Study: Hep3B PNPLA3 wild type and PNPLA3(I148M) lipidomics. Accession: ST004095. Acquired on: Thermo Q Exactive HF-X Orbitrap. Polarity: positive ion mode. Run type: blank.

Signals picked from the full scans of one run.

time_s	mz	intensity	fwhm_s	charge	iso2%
394	283.1208	3.4e5	10	-	-
394	697.7943	3.2e5	5	-	-
394	264.0899	3.1e5	5	-	-
394	572.4633	2.7e5	49	-	-
394	269.0686	2.6e5	6	-	-
394	698.7803	2.6e5	5	-	-
394	701.8733	2.4e5	8	-	-
394	563.1642	2.3e5	5	-	-
394	758.2744	2.2e5	7	-	-
394	759.2777	2.1e5	7	-	-
394	308.2793	1.9e5	39	-	-
394	297.0823	6.1e5	7	-	-
394	299.0614	5.7e5	6	-	-
394	519.1388	5.6e5	9	-	-
394	685.1864	5.4e5	5	1	53
394	744.2633	5.2e5	11	-	-
394	223.0638	4.7e5	7	-	-
394	345.0670	4.2e5	5	-	-
394	419.0857	3.6e5	6	1	-
394	743.2390	3.3e5	8	-	-
394	287.0798	3.2e5	13	-	-
394	285.1000	3.1e5	5	-	-
394	281.0541	3.1e5	5	-	-
394	322.0773	3.0e5	9	-	-
394	359.0281	2.9e5	7	-	-
394	719.2260	2.8e5	9	1	-
394	382.0441	2.5e5	6	-	-
394	528.4372	2.4e5	37	-	-
394	447.0990	2.3e5	5	-	-
394	521.1370	2.1e5	7	-	-
394	711.2020	2.1e5	13	-	-
394	281.0454	1.9e5	6	-	-
394	369.2978	1.8e5	55	-	-
394	475.4626	1.7e5	9	-	-
395	503.1075	2.2e5	12	-	-
395	316.2845	1.9e5	14	-	-
395	213.0868	1.5e5	67	-	-
397	311.2560	2.7e5	55	-	-
398	325.2713	3.2e5	50	-	-
398	338.2382	1.7e5	17	-	-
399	377.3024	2.2e5	49	-	-
399	637.4685	1.6e5	5	-	-
400	359.2900	2.0e5	54	-	-
401	615.4555	2.2e5	4	2	-
403	688.1610	2.1e5	19	1	-
403	430.3640	1.6e5	13	-	-
404	743.6406	4.7e5	32	1	-
404	760.6641	1.9e5	14	-	-
404	593.4415	1.6e5	7	2	-
405	721.5849	4.6e5	32	1	-
405	506.0377	1.4e5	44	-	-
405	201.1095	2.7e5	340	-	-
406	759.6721	5.3e5	32	-	-
406	775.7114	3.1e5	38	-	-
406	762.1792	2.2e5	8	-	-
408	663.6396	4.6e5	68	-	-
413	596.2229	2.2e5	16	-	-
414	744.6596	1.7e5	34	-	-
416	657.2011	3.0e5	7	1	28
417	463.3540	2.0e5	26	-	-
417	731.6586	1.8e5	37	-	-
419	368.4249	4.4e5	9	1	-
421	752.6351	1.4e5	40	-	-
424	773.6881	3.3e5	34	-	-
425	732.6613	3.5e5	73	-	-
425	751.6321	2.7e5	40	-	-
427	464.3736	2.3e5	52	-	-
429	441.2974	7.9e5	39	-	-
429	748.6854	4.5e5	54	1	-
429	709.6812	3.2e5	35	-	-
430	645.6289	2.8e5	68	-	-
430	383.3994	1.9e5	7	-	-
431	382.3788	4.3e5	7	-	-
431	355.3204	2.0e5	92	-	-
431	335.2192	1.9e5	8	-	-
431	312.3258	1.8e5	7	-	-
431	408.3084	1.7e5	10	-	-
431	307.1879	1.6e5	9	-	-
431	321.2400	1.5e5	18	-	-
431	250.1779	1.5e5	10	-	-
432	391.2838	5.6e5	35	-	-
432	679.6348	5.2e5	69	-	-
432	717.6102	4.0e5	8	-	-
432	344.3498	3.4e5	5	-	-
432	313.1432	2.7e5	79	-	-
432	384.3469	2.5e5	45	-	-
432	512.3010	2.4e5	6	-	-
432	355.3681	2.1e5	7	-	-
432	350.2663	2.1e5	9	-	-
432	546.2858	2.0e5	5	-	-
432	376.2970	2.0e5	6	-	-
432	321.3150	2.0e5	7	-	-
432	353.2297	1.8e5	5	-	-
432	327.2892	1.4e5	41	-	-
433	406.3289	5.0e5	7	1	-
433	330.2635	3.1e5	8	-	-
433	710.6849	1.7e5	33	-	-
433	463.4120	1.7e5	11	-	-
433	482.3240	1.7e5	56	-	-
434	352.2455	6.0e5	7	-	-
434	442.3008	2.6e5	30	-	-
434	461.3962	1.9e5	29	-	-
434	696.2180	1.6e5	12	-	-
434	707.0818	1.6e5	13	-	-
434	374.3017	1.5e5	23	-	-
436	595.1368	1.6e5	13	1	-
438	230.1235	1.7e5	27	-	-
439	492.3653	1.6e5	45	-	-
441	819.2524	1.6e5	4	-	-
442	519.4890	1.8e5	18	-	-
443	551.2403	2.0e5	14	-	-
443	388.3418	1.5e5	32	-	-
443	384.2955	1.4e5	18	-	-
444	214.1534	3.6e5	16	-	-
444	830.7709	3.6e5	14	1	-
444	356.9090	2.2e5	45	-	-
444	517.2557	2.1e5	14	-	-
444	385.3293	2.1e5	13	-	-
444	295.2265	2.1e5	70	-	-
444	314.3244	1.8e5	97	-	-
444	595.5225	1.7e5	31	-	-
444	646.6322	1.6e5	20	-	-
444	252.9091	1.6e5	11	-	-
444	288.2530	1.6e5	21	-	-
444	267.0898	1.6e5	7	-	-
444	335.2194	1.6e5	13	-	-
444	328.2842	1.5e5	32	-	-
444	251.2004	1.4e5	59	-	-
444	482.4567	1.4e5	26	-	-
445	774.7073	6.2e5	18	-	-
445	476.4070	5.1e5	5	-	-
445	761.6977	4.5e5	31	-	-
445	725.6533	3.6e5	5	1	-
445	720.6522	3.1e5	64	-	-
445	800.7228	2.8e5	15	1	-
445	338.2664	2.8e5	5	-	-
445	509.4682	2.7e5	14	-	-
445	512.3008	2.5e5	13	-	-
445	701.6901	2.3e5	10	-	-
445	202.1801	1.7e5	18	-	-
445	424.8966	1.7e5	16	-	-
445	353.2296	1.6e5	5	-	-
445	313.2734	1.6e5	94	-	-
445	537.4996	1.6e5	25	-	-
445	546.2854	1.4e5	6	-	-
446	352.2454	6.8e5	10	1	-
446	384.3256	4.6e5	18	-	-
446	406.3286	3.9e5	11	1	-
446	270.2426	3.6e5	12	-	-
446	733.6642	2.2e5	14	-	-
446	664.6435	2.1e5	29	-	-
446	436.4145	2.0e5	7	-	-
447	716.6297	3.6e5	72	-	-
447	514.4584	1.6e5	4	-	-
447	285.1307	1.6e5	39	-	-
447	415.2111	1.5e5	10	-	-
448	470.4199	7.9e5	10	1	-
448	267.1949	1.4e5	10	-	-
449	279.2317	2.2e5	108	-	-
449	409.3684	2.1e5	14	-	-
449	374.3016	1.6e5	9	-	-
449	283.2261	1.5e5	9	-	-
450	216.1593	1.6e5	89	-	-
450	452.3215	1.8e5	26	-	-
450	213.1479	1.4e5	9	-	-
452	604.3845	1.4e5	54	-	-
452	726.6101	3.3e5	15	-	-
452	763.1804	2.0e5	7	-	-
452	281.2472	1.6e5	6	-	-
453	448.1178	1.6e5	16	-	-
453	564.3582	1.6e5	21	-	-
454	226.0119	1.5e5	43	-	-
454	223.1691	1.5e5	7	-	-
454	246.1699	1.5e5	59	-	-
455	285.2421	2.0e5	21	-	-
455	442.3366	1.9e5	4	-	-
455	262.2375	1.8e5	49	-	-
456	494.4760	4.3e5	252	-	-
456	419.0857	3.1e5	12	-	-
456	888.3560	2.4e5	15	1	-
456	347.0465	2.0e5	5	-	-
456	206.1021	1.9e5	21	-	-
456	302.7901	1.8e5	19	-	-
456	761.2084	1.5e5	7	-	-
456	285.1001	1.4e5	20	-	-
457	373.0802	5.3e5	6	-	-
457	818.2512	3.8e5	5	-	-
457	775.8339	3.0e5	5	-	-
457	833.2970	2.6e5	7	-	-
457	343.0875	2.2e5	5	-	-
457	269.0686	2.2e5	7	-	-
457	279.1587	2.1e5	7	-	-
457	273.1847	2.0e5	16	-	-
457	335.1252	1.8e5	63	-	-
457	327.0561	1.7e5	6	-	-
457	308.2792	1.5e5	60	-	-
458	726.1643	7.4e5	5	1	-
458	504.1073	7.3e5	5	1	-
458	818.2791	7.3e5	10	1	64
458	782.5946	7.2e5	5	1	-
458	401.0750	6.6e5	7	1	-
458	778.1634	6.5e5	5	-	-
458	769.9480	6.5e5	6	-	-
458	214.1563	5.8e5	10	-	-
458	770.9357	5.5e5	5	-	-
458	299.0614	5.3e5	5	-	-
458	771.9231	4.7e5	5	-	-
458	817.2588	4.6e5	13	-	-
458	345.0667	4.5e5	8	-	-
458	225.0427	3.6e5	10	-	-
458	564.1656	3.3e5	8	-	-
458	297.0823	3.1e5	10	-	-
458	322.0773	2.9e5	5	-	-
458	359.0281	2.8e5	6	-	-
458	267.0894	2.6e5	5	-	-
458	680.6380	2.5e5	67	-	-
458	223.0620	2.5e5	6	-	-
458	832.2556	2.4e5	15	-	-
458	475.0942	2.1e5	11	-	-
458	425.3654	2.1e5	7	-	-
458	299.2578	1.8e5	34	-	-
458	568.4944	1.8e5	28	-	-
458	682.5981	1.7e5	40	-	-
458	848.6304	1.7e5	23	-	-
458	321.2399	1.6e5	24	-	-
459	563.1645	5.3e5	9	-	-
459	684.6605	2.4e5	25	-	-
459	283.1209	2.1e5	5	-	-
460	719.6104	1.6e5	19	-	-
461	751.6323	2.6e5	49	-	-
461	442.3009	1.8e5	53	-	-
461	612.1631	1.6e5	6	-	-
461	733.6651	1.5e5	11	-	-
462	709.6814	2.8e5	23	1	-
462	831.7730	1.8e5	6	-	-
463	773.6881	2.7e5	43	-	-
463	727.6920	1.5e5	12	-	-
463	702.2132	1.4e5	25	1	-
464	688.1813	2.5e5	8	1	-
464	800.7226	1.9e5	12	-	-
465	454.4253	6.2e5	10	1	-
465	686.1821	4.2e5	11	-	-
465	687.1825	3.0e5	8	-	-
471	285.1308	1.4e5	60	-	-
472	763.1808	3.1e5	17	1	-
473	762.1797	3.6e5	18	-	-
474	443.1827	1.9e5	119	-	-
483	463.3544	1.8e5	47	-	-
483	213.1096	1.6e5	65	-	-
485	731.2203	4.0e5	8	1	43
487	366.3730	1.5e5	8	-	-
488	670.2417	3.6e5	8	1	51
488	547.5209	1.8e5	9	-	-
494	517.2561	1.7e5	60	-	-
495	343.1726	2.0e5	118	-	-
502	449.3597	2.2e5	7	-	-
502	537.3126	1.7e5	11	-	-
502	563.5339	1.4e5	36	-	-
503	447.3446	1.9e5	62	-	-
506	509.4677	1.9e5	21	-	-
508	297.2417	2.2e5	118	-	-
508	537.4995	1.6e5	59	-	-
509	281.2950	1.8e5	61	-	-
509	244.1543	1.7e5	45	-	-
509	234.2062	1.5e5	35	-	-
509	551.2399	1.4e5	13	-	-
510	653.2258	6.5e5	14	1	43
510	647.1436	2.2e5	7	-	-
510	223.0632	1.8e5	5	-	-
510	246.1698	1.8e5	22	-	-
510	255.1951	1.7e5	14	-	-
510	251.2004	1.6e5	62	-	-
510	212.5645	1.5e5	8	-	-
510	372.1007	5.3e5	7	-	-
510	373.0979	3.2e5	9	-	-
510	893.2932	2.4e5	7	-	-
510	328.2843	1.5e5	68	-	-
510	274.2010	1.4e5	12	-	-
510	267.1952	1.4e5	63	-	-
512	297.0822	1.6e5	12	-	-
512	563.1643	1.5e5	7	-	-
512	491.4575	1.5e5	30	-	-
512	519.4884	1.4e5	24	-	-
513	503.4930	1.6e5	29	-	-
513	355.2820	1.5e5	20	-	-
514	406.3289	1.8e5	62	-	-
515	276.1189	2.1e5	66	-	-
516	220.9344	1.5e5	25	-	-
517	475.4620	1.7e5	25	-	-
517	912.1971	1.6e5	5	-	-
517	837.1967	1.4e5	6	-	-
518	572.4632	1.5e5	51	-	-
520	273.1671	2.8e5	75	-	-
520	311.2565	1.9e5	107	-	-
521	640.5851	4.4e5	30	-	-
521	868.2622	2.2e5	5	-	-
521	836.1966	2.0e5	18	-	-
521	487.0135	2.0e5	5	-	-
521	244.1906	1.7e5	63	-	-
521	313.2358	1.4e5	7	-	-
522	212.1432	2.6e5	56	-	-
522	506.0366	1.7e5	13	-	-
522	660.6057	1.5e5	33	-	-
523	884.2552	2.8e5	15	-	-
523	359.0280	1.5e5	9	-	-
523	878.6396	1.5e5	31	-	-
523	304.1749	1.5e5	8	-	-
523	214.1671	6.0e5	11	-	-
523	858.5563	4.2e5	8	1	-
523	844.0348	3.9e5	8	-	-
523	327.0562	2.5e5	5	-	-
523	212.5646	2.4e5	9	-	-
523	535.5013	1.9e5	25	-	-
523	382.0440	1.9e5	7	-	-
523	212.8145	1.9e5	8	-	-
524	892.2752	7.8e5	8	1	55
524	891.2761	6.9e5	9	-	-
524	429.0884	6.5e5	7	1	-
524	401.0749	6.4e5	5	1	-
524	893.2940	6.2e5	6	1	37
524	843.0482	5.4e5	8	-	-
524	577.1255	4.9e5	5	-	-
524	799.1813	4.7e5	6	1	66
524	345.0667	4.6e5	6	-	-
524	373.0801	4.2e5	4	-	-
524	845.0215	3.6e5	8	-	-
524	906.3126	3.6e5	8	-	-
524	373.0979	3.5e5	5	-	-
524	214.1627	3.4e5	29	-	-
524	212.8092	2.8e5	10	-	-
524	850.7017	2.7e5	9	-	-
524	846.0109	2.4e5	6	-	-
524	223.0619	2.3e5	10	-	-
524	213.0587	2.2e5	7	-	-
524	314.2685	2.2e5	31	-	-
524	452.3213	2.2e5	41	-	-
524	563.1638	2.2e5	7	-	-
524	213.0637	2.0e5	6	-	-
524	395.3879	1.9e5	14	-	-
524	211.0925	1.8e5	14	-	-
524	302.7932	1.7e5	20	-	-
524	212.4385	1.7e5	5	-	-
524	297.0820	1.7e5	7	-	-
524	227.2004	1.6e5	25	-	-
524	718.5280	1.6e5	11	-	-
524	464.3731	1.5e5	23	-	-
524	288.2530	1.5e5	45	-	-
525	674.6190	7.6e5	28	1	-
525	638.6272	5.6e5	30	-	-
525	503.1067	3.7e5	4	-	-
525	519.1384	3.4e5	7	-	-
525	212.5587	3.0e5	6	-	-
525	791.5915	2.9e5	128	-	-
525	299.0614	2.9e5	7	-	-
525	225.0428	2.8e5	5	-	-
525	504.1071	2.6e5	5	-	-
525	475.0936	2.2e5	10	-	-
525	384.3466	2.2e5	7	-	-
525	777.5758	2.1e5	16	-	-
525	730.6828	1.7e5	27	-	-
528	716.6686	1.8e5	14	-	-
531	695.5481	2.1e5	29	-	-
533	681.5828	1.5e5	25	-	-
535	687.1823	1.9e5	11	-	-
535	688.1803	1.4e5	11	-	-
538	702.2132	5.3e5	7	1	43
538	498.4513	3.8e5	12	1	-
538	520.4338	2.9e5	12	1	-
538	428.4097	1.7e5	6	-	-
538	707.1684	1.7e5	6	1	-
538	298.2738	1.5e5	27	-	-
538	729.2269	1.5e5	12	-	-
538	433.3651	1.5e5	7	-	-
539	760.2005	3.9e5	9	1	63
543	393.2973	1.9e5	60	-	-
547	335.1251	1.7e5	50	-	-
548	443.1825	1.8e5	64	-	-
553	531.4076	7.6e5	9	1	-
553	575.4451	1.9e5	7	-	-
554	553.3895	3.8e5	9	1	-
554	667.6056	1.5e5	50	-	-
555	706.5934	1.5e5	29	-	-
558	639.5820	7.8e5	36	1	13
558	805.2380	5.4e5	8	1	55
558	695.5479	2.2e5	17	-	-
559	674.6191	5.7e5	36	1	-
559	206.1022	1.5e5	62	-	-
560	343.1725	2.1e5	65	-	-
561	727.6453	3.5e5	30	-	-
564	744.2602	4.3e5	14	-	-
564	745.2610	3.3e5	7	1	31
566	531.4076	4.9e5	8	1	-
566	553.3898	2.8e5	8	1	-
567	759.6718	2.8e5	65	-	-
567	748.6832	1.6e5	61	-	-
570	1164.1358	1.7e5	11	1	-
574	470.3501	1.9e5	13	-	-
575	213.1095	1.8e5	54	-	-
576	787.2111	2.4e5	12	-	-
576	442.3370	1.6e5	52	-	-
